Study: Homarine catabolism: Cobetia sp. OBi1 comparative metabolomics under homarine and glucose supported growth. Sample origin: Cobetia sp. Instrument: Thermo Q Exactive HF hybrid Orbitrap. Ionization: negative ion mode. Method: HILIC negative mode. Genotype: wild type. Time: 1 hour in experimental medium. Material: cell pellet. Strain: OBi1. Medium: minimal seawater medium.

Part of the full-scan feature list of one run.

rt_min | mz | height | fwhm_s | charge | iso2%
21.46 | 179.093 | 3.1e4 | 8 | - | -
21.46 | 170.046 | 3.1e4 | 7 | - | -
21.46 | 211.062 | 3.1e4 | 15 | - | -
21.48 | 61.115 | 8.9e4 | 11 | - | -
21.48 | 68.024 | 5.6e4 | 21 | - | -
21.48 | 227.096 | 4.1e4 | 46 | - | -
21.50 | 84.008 | 2.2e5 | 286 | - | -
21.50 | 141.000 | 1.6e5 | 34 | - | -
21.50 | 96.019 | 4.5e4 | 21 | - | -
21.50 | 217.073 | 4.2e4 | 73 | - | -
21.50 | 127.896 | 3.8e4 | 13 | - | -
21.50 | 143.071 | 3.7e4 | 145 | - | -
21.50 | 132.039 | 3.3e4 | 10 | - | -
21.50 | 124.039 | 3.0e4 | 21 | - | -
21.50 | 158.054 | 3.0e4 | 15 | - | -
21.52 | 101.035 | 7.1e4 | 85 | - | -
21.53 | 115.075 | 2.5e5 | 537 | - | -
21.53 | 141.030 | 6.1e4 | 22 | - | -
21.53 | 113.023 | 5.9e4 | 43 | - | -
21.53 | 212.017 | 5.1e4 | 37 | - | -
21.53 | 158.072 | 4.4e4 | 62 | - | -
21.53 | 226.073 | 3.3e4 | 8 | - | -
21.53 | 255.100 | 3.1e4 | 21 | - | -
21.55 | 138.030 | 1.0e5 | 19 | - | -
21.55 | 117.020 | 4.6e4 | 9 | - | -
21.55 | 246.100 | 4.1e4 | 9 | - | -
21.55 | 239.105 | 4.0e4 | 7 | - | -
21.55 | 127.039 | 3.6e4 | 34 | - | -
21.55 | 174.041 | 3.5e4 | 9 | - | -
21.55 | 114.055 | 3.4e4 | 22 | - | -
21.55 | 242.105 | 3.2e4 | 7 | - | -
21.57 | 96.976 | 2.5e5 | 6 | - | -
21.57 | 114.019 | 1.8e5 | 160 | - | -
21.57 | 121.029 | 1.7e5 | 35 | - | -
21.57 | 107.037 | 5.6e4 | 21 | - | -
21.57 | 126.019 | 4.3e4 | 40 | - | -
21.59 | 87.008 | 2.4e5 | 282 | - | -
21.59 | 61.002 | 1.4e5 | 7 | - | -
21.59 | 141.066 | 5.3e4 | 52 | - | -
21.59 | 131.043 | 3.3e4 | 22 | - | -
21.59 | 119.043 | 3.2e4 | 16 | - | -
21.59 | 110.037 | 3.0e4 | 28 | - | -
21.60 | 87.044 | 2.5e5 | 203 | - | -
21.60 | 112.014 | 6.4e4 | 34 | - | -
21.60 | 61.027 | 6.3e4 | 87 | - | -
21.60 | 172.007 | 4.1e4 | 78 | - | -
21.62 | 61.116 | 8.2e4 | 9 | - | -
21.62 | 102.055 | 7.1e4 | 186 | - | -
21.62 | 167.057 | 3.4e4 | 121 | - | -
21.62 | 78.918 | 3.3e4 | 78 | - | -
21.64 | 93.019 | 5.4e4 | 8 | - | -
21.64 | 158.016 | 5.3e4 | 20 | - | -
21.64 | 80.024 | 4.7e4 | 47 | - | -
21.64 | 119.035 | 4.2e4 | 34 | - | -
21.64 | 91.039 | 3.7e4 | 57 | - | -
21.64 | 96.027 | 3.6e4 | 12 | - | -
21.64 | 328.878 | 3.1e4 | 37 | - | -
21.65 | 139.014 | 3.9e4 | 33 | - | -
21.65 | 199.073 | 3.3e4 | 9 | - | -
21.67 | 127.014 | 5.4e4 | 32 | - | -
21.69 | 112.003 | 4.8e4 | 23 | - | -
21.69 | 143.035 | 4.5e4 | 16 | - | -
21.71 | 96.976 | 2.6e5 | 8 | - | -
21.71 | 117.018 | 1.1e5 | 155 | - | -
21.71 | 61.116 | 1.0e5 | 5 | - | -
21.71 | 212.878 | 3.8e4 | 28 | - | -
21.71 | 211.276 | 3.3e4 | 31 | - | -
21.72 | 96.032 | 3.7e4 | 16 | - | -
21.72 | 237.089 | 3.3e4 | 18 | - | -
21.76 | 93.019 | 5.1e4 | 6 | - | -
21.78 | 94.994 | 3.6e4 | 37 | - | -
21.79 | 238.949 | 3.3e4 | 14 | - | -
21.81 | 227.099 | 3.9e4 | 12 | - | -
21.83 | 112.998 | 2.3e5 | 52 | - | -
21.83 | 100.003 | 1.2e5 | 160 | - | -
21.83 | 138.030 | 8.6e4 | 5 | - | -
21.83 | 180.077 | 5.4e4 | 36 | - | -
21.85 | 101.060 | 2.1e5 | 30 | - | -
21.85 | 123.019 | 1.3e5 | 101 | - | -
21.85 | 136.014 | 4.1e4 | 26 | - | -
21.85 | 69.016 | 3.6e4 | 12 | - | -
21.86 | 61.001 | 2.5e5 | 5 | - | -
21.86 | 100.039 | 1.0e5 | 107 | - | -
21.86 | 99.925 | 4.4e4 | 31 | - | -
21.88 | 137.035 | 2.2e5 | 103 | - | -
21.88 | 96.008 | 1.9e5 | 143 | - | -
21.88 | 126.030 | 8.0e4 | 35 | - | -
21.88 | 207.088 | 5.6e4 | 11 | - | -
21.88 | 117.020 | 5.2e4 | 8 | - | -
21.88 | 190.062 | 4.8e4 | 18 | - | -
21.88 | 125.071 | 4.0e4 | 45 | - | -
21.88 | 164.057 | 3.3e4 | 30 | - | -
21.88 | 181.958 | 3.0e4 | 28 | - | -
21.93 | 90.009 | 2.5e5 | 23 | - | -
21.93 | 254.919 | 3.7e4 | 98 | - | -
